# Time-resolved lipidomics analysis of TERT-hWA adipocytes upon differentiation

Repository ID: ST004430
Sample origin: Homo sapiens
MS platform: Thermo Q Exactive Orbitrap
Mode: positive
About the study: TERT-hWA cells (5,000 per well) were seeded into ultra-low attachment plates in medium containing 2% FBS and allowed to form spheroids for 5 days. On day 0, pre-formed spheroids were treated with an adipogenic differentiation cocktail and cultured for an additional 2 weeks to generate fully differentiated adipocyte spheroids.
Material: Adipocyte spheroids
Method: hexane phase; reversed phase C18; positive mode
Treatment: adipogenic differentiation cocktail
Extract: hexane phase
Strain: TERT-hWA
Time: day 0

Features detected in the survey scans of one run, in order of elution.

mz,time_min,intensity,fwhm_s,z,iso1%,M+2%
384.2081,31.17,1.6e5,600,-,-,-
325.1627,31.17,1.3e5,586,-,-,-
293.1730,31.17,1.3e5,594,-,-,-
369.1890,31.17,1.2e5,592,-,-,-
319.2845,31.17,7.6e4,125,-,-,-
279.1802,31.17,6.6e4,483,-,-,-
377.2690,31.17,6.2e4,109,-,-,-
367.2102,31.17,6.0e4,167,-,-,-
346.0321,31.17,5.8e4,56,-,-,-
560.5216,31.17,5.3e4,53,-,-,-
646.4598,31.17,4.8e4,32,-,-,-
385.1841,31.22,1.2e5,592,-,-,-
293.1363,31.22,8.8e4,589,-,-,-
601.4721,31.22,6.3e4,180,-,-,-
555.1775,31.22,5.7e4,53,-,-,-
305.1720,31.22,5.1e4,21,-,-,-
339.1418,31.26,1.3e5,584,-,-,-
394.3014,31.26,9.7e4,589,-,-,-
311.2205,31.26,7.7e4,568,-,-,-
269.0745,31.26,6.0e4,11,-,-,-
327.3819,31.26,5.7e4,34,-,-,-
362.2276,31.26,5.1e4,42,-,-,-
253.1420,31.31,1.3e5,592,-,-,-
425.9070,31.31,6.9e4,95,-,-,-
332.8972,31.31,6.2e4,37,-,-,-
387.1360,31.31,5.4e4,90,-,-,-
323.1469,31.35,1.2e5,597,-,-,-
353.2302,31.35,6.2e4,24,-,-,-
327.1785,31.39,1.2e5,589,-,-,-
383.1688,31.39,9.0e4,592,-,-,-
256.1758,31.39,8.2e4,1083,-,-,-
441.2106,31.39,7.1e4,156,-,-,-
462.1471,31.39,6.7e4,64,-,-,-
538.8003,31.39,5.3e4,24,-,-,-
267.1207,31.44,2.0e5,586,-,-,-
349.0604,31.44,1.8e5,597,-,-,-
385.2354,31.44,1.1e5,707,-,-,-
338.2322,31.44,8.7e4,557,-,-,-
538.1637,31.44,6.7e4,114,-,-,-
274.1716,31.44,5.3e4,29,-,-,-
300.2169,31.44,5.3e4,40,-,-,-
267.1581,31.48,1.3e5,608,-,-,-
285.1692,31.48,7.5e4,584,-,-,-
357.2038,31.48,5.9e4,16,-,-,-
323.1823,31.48,5.8e4,24,-,-,-
279.1942,31.48,5.3e4,64,-,-,-
466.8756,31.53,1.6e5,432,-,-,-
367.1732,31.53,1.0e5,706,-,-,-
289.1777,31.53,6.0e4,26,-,-,-
290.9526,31.53,5.8e4,32,-,-,-
455.2257,31.53,5.0e4,24,-,-,-
255.1958,31.57,1.1e5,1032,-,-,-
257.1748,31.57,5.9e4,74,-,-,-
359.8592,31.57,5.8e4,24,-,-,-
439.8725,31.57,5.6e4,40,-,-,-
316.2121,31.57,5.3e4,29,-,-,-
411.1997,31.57,4.6e4,24,-,-,-
585.4498,31.62,7.8e4,368,-,-,-
271.2271,31.62,6.4e4,93,-,-,-
353.1939,31.62,6.0e4,56,-,-,-
886.7678,31.62,5.8e4,21,-,-,-
262.1653,31.66,1.2e5,768,-,-,-
562.5206,31.66,6.2e4,95,-,-,-
476.4190,31.66,6.0e4,13,-,-,-
374.0633,31.66,4.6e4,24,-,-,-
271.1155,31.70,2.1e5,589,-,-,-
251.1263,31.70,1.4e5,586,-,-,-
251.1636,31.70,1.1e5,757,-,-,-
455.3139,31.70,7.6e4,587,-,-,-
454.2934,31.70,7.6e4,270,-,-,-
283.1755,31.70,7.2e4,586,-,-,-
253.1050,31.70,6.8e4,568,-,-,-
418.2439,31.70,5.2e4,24,-,-,-
297.2054,31.70,4.6e4,19,-,-,-
272.1496,31.75,1.6e5,677,-,-,-
306.9435,31.75,1.3e5,387,-,-,-
399.2002,31.75,8.1e4,530,-,-,-
388.2547,31.75,7.7e4,592,-,-,-
399.2498,31.75,6.5e4,74,-,-,-
286.2380,31.75,6.1e4,103,-,-,-
493.8945,31.75,6.0e4,77,-,-,-
381.3411,31.75,5.9e4,64,-,-,-
462.1473,31.79,6.9e4,19,-,-,-
305.1722,31.79,6.3e4,29,-,-,-
355.1732,31.79,6.1e4,48,-,-,-
357.9193,31.79,5.8e4,69,-,-,-
357.2038,31.79,5.8e4,48,-,-,-
281.1000,31.79,5.5e4,21,-,-,-
339.2888,31.79,5.1e4,21,-,-,-
369.2976,31.79,4.9e4,42,-,-,-
420.9687,31.84,1.1e5,212,-,-,-
310.2230,31.84,6.9e4,1183,-,-,-
341.0939,31.84,6.7e4,602,-,-,-
336.2383,31.84,5.7e4,50,-,-,-
378.9008,31.84,5.5e4,53,-,-,-
344.0351,31.84,4.9e4,45,-,-,-
309.1677,31.88,9.3e4,715,-,-,-
456.2303,31.88,6.6e4,45,-,-,-
478.9273,31.88,6.2e4,156,-,-,-
463.1317,31.88,5.8e4,93,-,-,-
273.1390,31.88,5.6e4,34,-,-,-
442.2148,31.88,4.7e4,26,-,-,-
415.2730,31.92,1.8e5,595,-,-,-
341.1575,31.92,1.7e5,586,-,-,-
284.3314,31.92,5.7e4,98,-,-,-
562.5205,31.92,5.3e4,32,-,-,-
269.0746,31.97,6.0e4,48,-,-,-
407.2793,31.97,5.3e4,37,-,-,-
507.8597,31.97,4.6e4,19,-,-,-
567.3219,32.01,1.4e5,592,1,38,-
391.1076,32.01,1.3e5,262,-,-,-
309.1313,32.01,1.0e5,586,-,-,-
400.2335,32.01,9.9e4,731,-,-,-
337.2351,32.01,9.6e4,709,-,-,-
818.7814,32.01,8.6e4,133,-,-,-
283.2259,32.01,7.9e4,903,-,-,-
348.2021,32.01,6.4e4,24,-,-,-
480.1584,32.01,6.3e4,40,-,-,-
300.1138,32.01,6.2e4,50,-,-,-
286.1653,32.01,5.8e4,21,-,-,-
311.2947,32.01,5.5e4,48,-,-,-
429.2617,32.06,1.3e5,602,-,-,-
278.2694,32.06,7.5e4,581,-,-,-
351.1782,32.06,7.1e4,337,-,-,-
353.2302,32.06,5.6e4,45,-,-,-
584.4741,32.10,1.7e5,957,-,-,-
252.9975,32.10,1.6e5,632,-,-,-
469.3298,32.10,1.3e5,597,-,-,-
684.8040,32.10,8.6e4,207,-,-,-
400.2975,32.10,8.4e4,592,-,-,-
752.7914,32.10,6.1e4,172,-,-,-
298.2458,32.10,6.0e4,85,-,-,-
563.8221,32.10,5.6e4,56,-,-,-
284.9935,32.14,1.6e5,661,-,-,-
381.1890,32.14,1.1e5,671,-,-,-
626.2124,32.14,7.8e4,597,-,-,-
588.5530,32.14,5.9e4,98,-,-,-
483.4094,32.19,1.7e5,1078,-,-,-
335.1748,32.19,1.0e5,313,-,-,-
616.8164,32.19,1.0e5,244,-,-,-
400.8847,32.19,5.7e4,40,-,-,-
410.9402,32.19,5.6e4,87,-,-,-
281.1735,32.23,1.7e5,1083,-,-,-
750.7943,32.23,9.8e4,193,-,-,-
601.4722,32.23,6.6e4,32,-,-,-
339.1784,32.23,6.5e4,156,-,-,-
257.1746,32.23,5.8e4,29,-,-,-
709.8257,32.28,8.2e4,151,-,-,-
271.1896,32.28,7.6e4,1000,-,-,-
276.2618,32.28,5.7e4,19,-,-,-
560.5216,32.28,5.5e4,32,-,-,-
555.1776,32.28,5.2e4,27,-,-,-
688.5216,32.28,5.1e4,34,-,-,-
425.2153,32.32,2.0e5,925,-,-,-
299.1470,32.32,1.8e5,562,-,-,-
283.1523,32.32,1.4e5,589,-,-,-
344.2280,32.32,1.2e5,930,-,-,-
453.3985,32.32,1.0e5,816,-,-,-
686.4399,32.32,9.6e4,586,-,-,-
385.1543,32.32,9.2e4,592,-,-,-
392.2288,32.32,7.0e4,482,-,-,-
279.1802,32.32,5.8e4,29,-,-,-
316.2122,32.32,5.5e4,32,-,-,-
272.2224,32.32,5.0e4,32,-,-,-
604.7907,32.32,4.9e4,34,-,-,-
290.1961,32.32,4.8e4,13,-,-,-
600.4688,32.37,1.8e5,879,-,-,-
505.8636,32.37,1.4e5,1303,-,-,-
295.1519,32.37,1.2e5,715,-,-,-
333.3001,32.37,1.1e5,959,-,-,-
641.8384,32.37,1.0e5,225,-,-,-
602.8507,32.37,1.0e5,413,-,-,-
265.1421,32.37,9.9e4,600,-,-,-
311.1845,32.37,8.9e4,602,-,-,-
670.8380,32.37,8.3e4,273,-,-,-
326.2544,32.37,6.3e4,64,-,-,-
659.5137,32.37,5.8e4,13,-,-,-
313.1624,32.41,1.6e5,720,-,-,-
554.1767,32.41,1.2e5,1113,-,-,-
271.1532,32.41,1.2e5,818,-,-,-
337.1625,32.41,7.2e4,589,-,-,-
272.2587,32.41,6.1e4,29,-,-,-
628.1941,32.41,5.8e4,72,-,-,-
806.8127,32.41,5.7e4,19,-,-,-
439.8724,32.41,5.4e4,21,-,-,-
252.0506,32.41,5.2e4,29,-,-,-
289.1776,32.41,5.0e4,32,-,-,-
269.2095,32.45,1.8e5,720,-,-,-
369.8882,32.45,1.6e5,709,-,-,-
352.9833,32.45,9.6e4,594,-,-,-
353.1575,32.45,8.4e4,578,-,-,-
682.8071,32.50,1.3e5,217,-,-,-
317.1362,32.50,9.7e4,594,-,-,-
556.9442,32.54,8.5e4,154,-,-,-
777.8131,32.54,7.9e4,66,-,-,-
462.1470,32.54,6.4e4,32,-,-,-
624.9314,32.54,6.0e4,40,-,-,-
680.8664,32.59,2.0e5,19,-,-,-
651.8676,32.59,1.9e5,50,-,-,-
1032.7718,32.59,1.6e5,11,-,-,-
787.8415,32.59,1.6e5,13,-,-,-
457.2777,32.59,1.6e5,40,-,-,-
629.8633,32.59,1.5e5,19,-,-,-
694.8330,32.59,1.5e5,66,-,-,-
313.2356,32.59,1.5e5,143,-,-,-
748.8545,32.59,1.5e5,16,-,-,-
719.8544,32.59,1.5e5,40,-,-,-
762.8205,32.59,1.4e5,13,-,-,-
261.1102,32.59,1.4e5,605,-,-,-
443.3348,32.59,1.3e5,53,-,-,-
1100.7594,32.59,1.2e5,11,-,-,-
345.8979,32.59,1.2e5,13,-,-,-
884.8291,32.59,1.2e5,8,-,-,-
816.8424,32.59,1.2e5,16,-,-,-
355.2814,32.59,1.2e5,90,-,-,-
399.3086,32.59,1.2e5,50,-,-,-
830.8079,32.59,1.2e5,27,-,-,-
259.1529,32.59,1.1e5,437,-,-,-
855.8287,32.59,1.1e5,21,-,-,-
315.1787,32.59,1.1e5,350,-,-,-
923.8155,32.59,9.5e4,11,-,-,-
898.7960,32.59,9.4e4,11,-,-,-
966.7842,32.59,7.8e4,13,-,-,-
549.8605,32.59,7.6e4,13,-,-,-
975.3155,32.63,2.1e5,8,2,167,-
1009.3096,32.63,2.1e5,8,-,-,-
941.3228,32.63,1.8e5,11,-,-,-
277.9104,32.63,1.6e5,18,-,-,-
1077.2966,32.63,1.6e5,8,-,-,-
413.8854,32.63,1.5e5,13,-,-,-
284.3314,32.63,1.4e5,16,-,-,-
257.1366,32.63,1.4e5,140,-,-,-
261.1311,32.63,1.3e5,16,-,-,-
793.8464,32.63,1.1e5,11,-,-,-
429.3195,32.63,1.1e5,45,-,-,-
745.3508,32.63,1.0e5,13,-,-,-
481.8733,32.63,9.4e4,13,-,-,-
331.2099,32.63,8.9e4,11,-,-,-
270.9780,32.63,8.9e4,16,-,-,-
329.2302,32.63,8.7e4,27,-,-,-
334.2226,32.63,8.6e4,13,-,-,-
385.2928,32.63,8.4e4,11,-,-,-
457.3506,32.63,7.2e4,16,-,-,-
861.8357,32.63,5.9e4,11,-,-,-
812.8322,32.68,2.0e5,11,2,77,-
807.8222,32.68,2.0e5,13,-,-,-
846.8265,32.68,1.9e5,13,2,69,-
705.8423,32.68,1.9e5,8,-,-,-
773.8286,32.68,1.8e5,13,-,-,-
739.8354,32.68,1.8e5,13,1,36,-
710.8513,32.68,1.7e5,11,-,-,-
922.8006,32.68,1.6e5,11,-,-,-
912.7818,32.68,1.6e5,19,-,-,-
875.8100,32.68,1.6e5,11,-,-,-
841.8164,32.68,1.6e5,11,-,-,-
943.7972,32.68,1.5e5,11,-,-,-
1011.7840,32.68,1.5e5,8,-,-,-
948.8081,32.68,1.5e5,13,-,-,-
990.7887,32.68,1.4e5,11,-,-,-
982.8023,32.68,1.3e5,11,2,64,-
1058.7770,32.68,1.1e5,11,-,-,-
977.7909,32.68,1.1e5,11,-,-,-
980.7691,32.68,1.1e5,19,-,-,-
671.8480,32.68,1.1e5,11,-,-,-
264.9286,32.68,9.6e4,13,-,-,-
604.8664,32.68,9.5e4,8,-,-,-
1118.7773,32.68,9.3e4,8,-,-,-
1084.7827,32.68,9.1e4,11,-,-,-
1045.7768,32.68,8.6e4,11,-,-,-
536.8788,32.68,8.4e4,8,-,-,-
637.8549,32.68,8.1e4,11,-,-,-
672.8531,32.68,7.8e4,8,-,-,-
1126.7638,32.68,7.3e4,13,-,-,-
269.0745,32.68,7.0e4,32,-,-,-
910.3063,32.68,6.8e4,8,-,-,-
909.8037,32.72,1.3e5,13,-,-,-
252.1445,32.72,8.6e4,11,-,-,-
271.0332,32.76,2.0e5,29,-,-,-
314.0979,32.81,4.3e4,13,-,-,-
578.8457,32.85,6.4e4,16,-,-,-
252.1600,32.85,4.6e4,30,-,-,-
714.8204,32.85,4.3e4,13,-,-,-
444.8659,32.85,4.2e4,16,-,-,-
782.8092,32.85,4.1e4,13,-,-,-
512.8534,32.85,3.3e4,13,-,-,-
918.7832,32.85,2.9e4,11,-,-,-
850.7969,32.85,2.9e4,13,-,-,-
285.0489,32.85,2.8e4,30,-,-,-
580.8408,32.85,2.8e4,16,-,-,-
648.8280,32.85,1.9e4,11,-,-,-
442.8705,32.90,9.6e4,19,-,-,-
306.8952,32.90,9.5e4,27,-,-,-
510.8581,32.90,8.4e4,16,-,-,-
374.8828,32.90,7.7e4,19,-,-,-
646.8327,32.90,5.1e4,16,-,-,-
308.8907,32.90,3.2e4,22,-,-,-
376.8782,32.90,2.9e4,16,-,-,-
588.8203,32.90,2.7e4,24,-,-,-
656.8082,32.90,2.6e4,21,-,-,-
266.1016,32.90,2.6e4,27,-,-,-
383.3317,32.90,2.0e4,35,-,-,-
766.7793,32.90,2.0e4,22,-,-,-
545.8974,32.90,1.9e4,16,-,-,-
573.8499,32.90,1.5e4,11,-,-,-
373.9636,32.90,1.5e4,24,-,-,-
575.8488,32.90,1.4e4,11,-,-,-
754.8134,32.94,2.8e4,16,-,-,-
652.7900,32.94,2.1e4,19,-,-,-
822.8008,32.94,2.1e4,14,-,-,-
644.8336,32.94,2.0e4,16,-,-,-
439.8733,32.94,2.0e4,16,-,-,-
834.7658,32.94,1.7e4,16,-,-,-
507.8611,32.94,1.6e4,13,-,-,-
410.9170,32.94,1.6e4,22,-,-,-
273.9458,32.94,1.6e4,27,-,-,-
890.7872,32.94,1.6e4,11,-,-,-
720.7781,32.94,1.6e4,14,-,-,-
437.8752,32.94,1.5e4,19,-,-,-
466.8796,32.94,1.5e4,22,-,-,-
450.8234,32.94,1.3e4,16,-,-,-
267.2324,32.94,1.0e4,46,-,-,-
714.7788,32.98,3.7e4,19,-,-,-
628.8605,32.98,3.6e4,24,-,-,-
516.8150,32.98,3.0e4,22,-,-,-
562.8188,32.98,2.9e4,24,-,-,-
782.7650,32.98,2.9e4,19,-,-,-
448.8273,32.98,2.8e4,38,-,-,-
686.8267,32.98,2.8e4,22,-,-,-
630.8063,32.98,2.4e4,22,-,-,-
696.8472,32.98,2.3e4,24,-,-,-
850.7525,32.98,2.2e4,19,-,-,-
303.8978,32.98,2.2e4,22,-,-,-
764.8342,32.98,2.1e4,19,-,-,-
274.9426,32.98,2.0e4,30,-,-,-
918.7391,32.98,1.8e4,16,-,-,-
906.7664,32.98,1.2e4,11,-,-,-
662.7653,32.98,1.0e4,16,-,-,-
610.1860,32.98,9.9e3,19,-,-,-
510.8161,33.03,8.4e4,27,-,-,-
578.8040,33.03,6.2e4,27,-,-,-
414.8779,33.03,5.3e4,30,-,-,-
646.7918,33.03,4.7e4,22,-,-,-
550.8523,33.03,4.1e4,27,-,-,-
618.8397,33.03,3.7e4,22,-,-,-
380.8396,33.03,3.1e4,33,-,-,-
312.8520,33.03,2.3e4,57,-,-,-
770.7930,33.03,1.8e4,22,-,-,-
458.8021,33.03,1.8e4,27,-,-,-
302.8918,33.03,1.6e4,55,-,-,-
692.7822,33.03,1.5e4,30,-,-,-
496.8283,33.03,1.4e4,25,-,-,-
526.7899,33.03,1.4e4,16,-,-,-
838.7798,33.03,1.3e4,19,-,-,-
534.8671,33.03,1.3e4,11,-,-,-
377.8415,33.03,1.2e4,60,-,-,-
760.7696,33.03,1.1e4,16,-,-,-
398.8917,33.03,1.1e4,27,-,-,-
369.8875,33.03,1.1e4,16,-,-,-
704.7504,33.03,1.0e4,11,-,-,-
538.1646,33.03,9.1e3,19,-,-,-
482.8651,33.08,4.6e4,30,-,-,-
584.7613,33.08,2.4e4,25,-,-,-
576.8460,33.08,1.8e4,27,-,-,-
720.7366,33.08,1.7e4,19,-,-,-
594.7774,33.08,1.4e4,16,-,-,-
828.7567,33.08,1.3e4,14,-,-,-
522.7721,33.08,1.3e4,22,-,-,-
445.8302,33.08,1.2e4,22,-,-,-
370.8782,33.08,1.2e4,16,-,-,-
636.7636,33.08,1.1e4,11,-,-,-
330.9038,33.08,8.7e3,27,-,-,-
346.8893,33.12,6.1e4,41,-,-,-
420.8340,33.12,2.6e4,33,-,-,-
652.7493,33.12,2.3e4,19,-,-,-
390.8143,33.12,2.0e4,33,-,-,-
309.8546,33.12,1.1e4,30,-,-,-
376.8356,33.12,1.1e4,38,-,-,-
656.7478,33.12,9.3e3,22,-,-,-
262.9162,33.12,8.6e3,41,-,-,-
470.8917,33.17,1.8e4,66,-,-,-
404.8485,33.17,1.2e4,27,-,-,-
386.7960,33.21,1.7e4,55,-,-,-
538.8790,33.21,1.4e4,38,-,-,-
612.8234,33.21,1.4e4,44,-,-,-
646.7298,33.21,1.3e4,74,-,-,-
574.7324,33.21,1.1e4,14,-,-,-
698.7382,33.21,9.9e3,22,-,-,-
714.7193,33.21,9.6e3,52,-,-,-
658.7054,33.21,9.2e3,19,-,-,-
265.1438,33.21,7.3e3,27,-,-,-
278.9016,33.26,6.3e4,66,1,16,19
352.8459,33.26,4.3e4,49,-,-,-
330.8636,33.26,3.4e4,57,-,-,-
402.9035,33.26,2.0e4,63,-,-,-
476.8485,33.26,1.7e4,52,-,-,-
544.8331,33.26,1.4e4,107,-,-,-
351.8549,33.26,1.0e4,63,-,-,-
251.9407,33.26,9.6e3,25,-,-,-
594.7163,33.26,8.3e3,14,-,-,-
782.7068,33.26,8.2e3,16,-,-,-
